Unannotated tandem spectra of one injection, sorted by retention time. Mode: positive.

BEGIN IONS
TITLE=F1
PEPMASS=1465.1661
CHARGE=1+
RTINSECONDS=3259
731.616 57
734.592 74
745.631 4
748.578 7
917.625 100
END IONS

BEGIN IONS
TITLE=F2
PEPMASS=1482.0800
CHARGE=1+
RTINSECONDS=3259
716.654 7
734.584 74
735.694 91
736.654 36
746.584 50
747.589 79
748.652 100
749.619 11
750.633 14
757.679 6
760.783 6
761.805 14
762.713 12
918.581 8
930.711 5
931.759 4
1114.578 5
1423.146 9
END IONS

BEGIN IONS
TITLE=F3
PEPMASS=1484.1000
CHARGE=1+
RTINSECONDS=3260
716.600 14
718.667 29
734.591 58
735.682 20
736.665 24
737.777 13
746.644 7
747.830 14
748.741 29
749.712 43
750.683 100
751.659 11
764.650 13
766.731 33
768.662 14
780.726 7
917.711 7
1425.232 9
END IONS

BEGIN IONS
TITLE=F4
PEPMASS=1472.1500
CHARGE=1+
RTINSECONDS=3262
125.000 4
184.073 100
185.077 22
186.078 11
END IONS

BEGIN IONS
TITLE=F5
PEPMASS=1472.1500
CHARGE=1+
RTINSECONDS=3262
734.598 27
735.607 72
736.602 100
737.578 71
738.623 25
748.581 4
749.578 12
750.603 15
751.710 11
752.588 5
919.777 6
920.718 5
921.717 3
1413.126 7
END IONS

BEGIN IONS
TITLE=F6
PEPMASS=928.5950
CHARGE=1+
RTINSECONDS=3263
301.247 12
539.644 16
588.766 14
604.731 13
626.027 10
642.368 17
745.651 20
774.637 19
779.648 17
787.889 15
805.474 26
841.628 10
869.706 55
871.535 16
883.951 20
893.526 13
910.886 100
911.743 56
END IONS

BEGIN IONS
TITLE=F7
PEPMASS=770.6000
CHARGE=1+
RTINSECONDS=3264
184.001 100
185.006 28
185.998 11
629.576 8
711.545 11
727.515 27
END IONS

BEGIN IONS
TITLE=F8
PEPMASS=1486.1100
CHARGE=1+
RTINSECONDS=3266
718.688 40
720.677 23
734.710 30
735.708 39
736.766 20
749.611 37
750.657 75
751.676 98
752.626 79
766.776 22
767.614 20
768.755 100
780.804 13
1118.800 57
1119.626 43
1231.143 13
1427.208 27
1468.231 18
END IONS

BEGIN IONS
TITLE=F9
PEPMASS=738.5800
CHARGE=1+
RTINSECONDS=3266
125.000 4
184.073 100
185.077 44
186.078 48
187.081 12
END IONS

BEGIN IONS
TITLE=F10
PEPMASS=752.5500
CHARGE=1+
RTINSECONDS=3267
93.070 12
104.128 7
124.986 8
124.999 8
143.051 7
184.073 100
185.076 18
186.080 9
212.077 6
267.286 9
382.450 6
572.804 8
740.477 8
END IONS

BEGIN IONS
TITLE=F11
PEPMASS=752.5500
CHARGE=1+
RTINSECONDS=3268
184.067 13
362.297 15
363.264 14
364.247 56
365.231 100
366.252 47
387.238 23
388.282 46
389.280 36
390.268 41
391.275 68
392.246 43
478.391 7
583.575 10
611.576 27
624.240 11
693.578 12
734.592 85
END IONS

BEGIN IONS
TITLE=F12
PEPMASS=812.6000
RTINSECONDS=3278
184.030 100
185.035 21
186.022 6
262.023 4
627.605 11
END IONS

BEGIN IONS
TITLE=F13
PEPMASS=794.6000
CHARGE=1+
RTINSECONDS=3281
183.975 100
653.642 12
735.617 5
736.575 12
END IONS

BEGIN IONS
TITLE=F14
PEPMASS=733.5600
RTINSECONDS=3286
184.031 100
185.076 22
715.647 10
END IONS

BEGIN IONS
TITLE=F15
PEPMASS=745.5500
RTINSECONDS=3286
184.034 100
184.991 25
478.387 15
562.620 18
602.764 3
604.595 19
621.656 4
686.540 79
687.405 3
END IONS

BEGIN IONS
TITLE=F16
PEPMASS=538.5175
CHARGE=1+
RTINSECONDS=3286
149.045 36
150.043 6
151.042 10
167.055 8
184.073 100
223.068 6
281.051 27
282.052 13
283.048 31
299.062 36
300.061 15
301.059 42
343.015 7
344.975 5
346.974 13
361.027 6
416.038 5
417.034 31
END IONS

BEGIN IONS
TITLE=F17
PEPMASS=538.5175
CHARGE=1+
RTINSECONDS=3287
184.015 11
281.074 6
282.061 3
283.053 9
505.174 25
506.110 4
521.058 100
522.150 10
END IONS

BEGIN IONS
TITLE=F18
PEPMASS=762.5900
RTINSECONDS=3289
184.020 100
185.036 23
186.026 11
378.288 7
478.532 3
703.553 3
719.447 4
END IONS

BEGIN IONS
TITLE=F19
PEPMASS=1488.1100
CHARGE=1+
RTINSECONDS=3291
570.519 3
571.585 5
573.593 4
695.520 9
697.531 8
748.610 8
749.794 7
753.731 22
754.721 38
756.673 33
757.674 8
993.310 4
1120.941 100
1121.887 7
1212.514 3
END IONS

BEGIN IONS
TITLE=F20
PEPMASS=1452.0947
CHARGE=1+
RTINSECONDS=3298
717.638 8
718.623 100
732.635 10
734.568 61
735.534 5
736.566 4
748.720 14
901.759 4
917.688 8
1393.246 5
END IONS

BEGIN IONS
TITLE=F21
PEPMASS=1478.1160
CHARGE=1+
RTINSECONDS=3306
718.634 15
734.618 52
743.746 4
744.670 100
748.687 13
758.821 11
760.656 10
917.737 10
927.764 5
1419.393 3
END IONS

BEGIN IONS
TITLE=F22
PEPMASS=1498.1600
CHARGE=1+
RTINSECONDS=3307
98.984 4
125.000 9
184.073 100
185.077 22
186.077 11
END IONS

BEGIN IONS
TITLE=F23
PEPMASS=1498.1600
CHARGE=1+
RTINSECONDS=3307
734.612 30
735.629 81
736.616 97
737.601 69
738.682 24
749.704 8
750.711 15
751.670 12
760.644 30
761.620 77
762.616 100
763.622 87
764.602 33
775.673 10
776.603 18
777.650 14
945.670 7
1439.174 17
END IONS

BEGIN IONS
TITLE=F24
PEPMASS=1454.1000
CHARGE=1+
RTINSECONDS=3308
718.711 11
719.619 33
720.594 91
733.496 10
734.646 100
735.635 25
736.726 10
748.722 16
749.651 4
761.639 4
903.753 7
917.705 9
918.720 4
1395.187 10
END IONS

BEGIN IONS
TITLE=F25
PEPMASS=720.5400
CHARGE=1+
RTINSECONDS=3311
184.010 24
551.548 32
577.558 10
578.565 14
579.537 100
END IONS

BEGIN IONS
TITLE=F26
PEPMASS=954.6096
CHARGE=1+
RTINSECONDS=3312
330.014 14
370.188 24
504.523 21
550.339 17
570.474 17
594.729 18
631.589 15
653.532 19
672.157 17
674.336 18
697.253 26
744.828 16
836.918 18
894.534 25
895.767 20
897.060 16
922.662 19
936.884 100
END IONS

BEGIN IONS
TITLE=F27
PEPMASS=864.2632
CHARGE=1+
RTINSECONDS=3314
267.024 7
281.024 14
341.065 9
355.058 92
371.059 16
429.056 27
445.114 24
503.100 28
519.118 10
577.103 18
593.217 5
782.634 16
815.118 100
829.215 29
END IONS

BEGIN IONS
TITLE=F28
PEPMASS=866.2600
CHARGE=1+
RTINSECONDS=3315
281.017 10
355.028 46
356.040 22
357.051 41
371.095 9
373.040 7
429.103 12
431.147 10
445.094 13
446.080 7
447.052 12
503.167 8
504.044 8
505.147 20
579.070 13
816.548 34
817.192 100
831.251 35
END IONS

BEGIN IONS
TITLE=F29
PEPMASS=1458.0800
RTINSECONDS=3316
680.550 39
721.602 100
722.859 19
723.491 21
734.895 16
887.721 7
904.764 74
1156.062 58
1216.341 34
1270.109 14
END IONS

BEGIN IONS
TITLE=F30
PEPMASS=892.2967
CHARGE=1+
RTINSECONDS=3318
267.004 5
281.013 16
340.997 11
355.064 100
371.078 18
429.158 24
445.109 19
503.098 30
519.206 9
577.109 14
813.950 3
815.255 45
829.314 19
END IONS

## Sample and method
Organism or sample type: Mus musculus
Acquired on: LTQ Orbitrap Velos
Study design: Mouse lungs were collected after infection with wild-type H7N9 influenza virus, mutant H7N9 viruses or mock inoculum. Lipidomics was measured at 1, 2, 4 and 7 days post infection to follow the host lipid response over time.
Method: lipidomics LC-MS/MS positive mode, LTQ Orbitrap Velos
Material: lung
Time: 1 days
Data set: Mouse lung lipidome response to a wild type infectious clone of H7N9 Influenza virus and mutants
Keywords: omics, lipidomics, H7N9
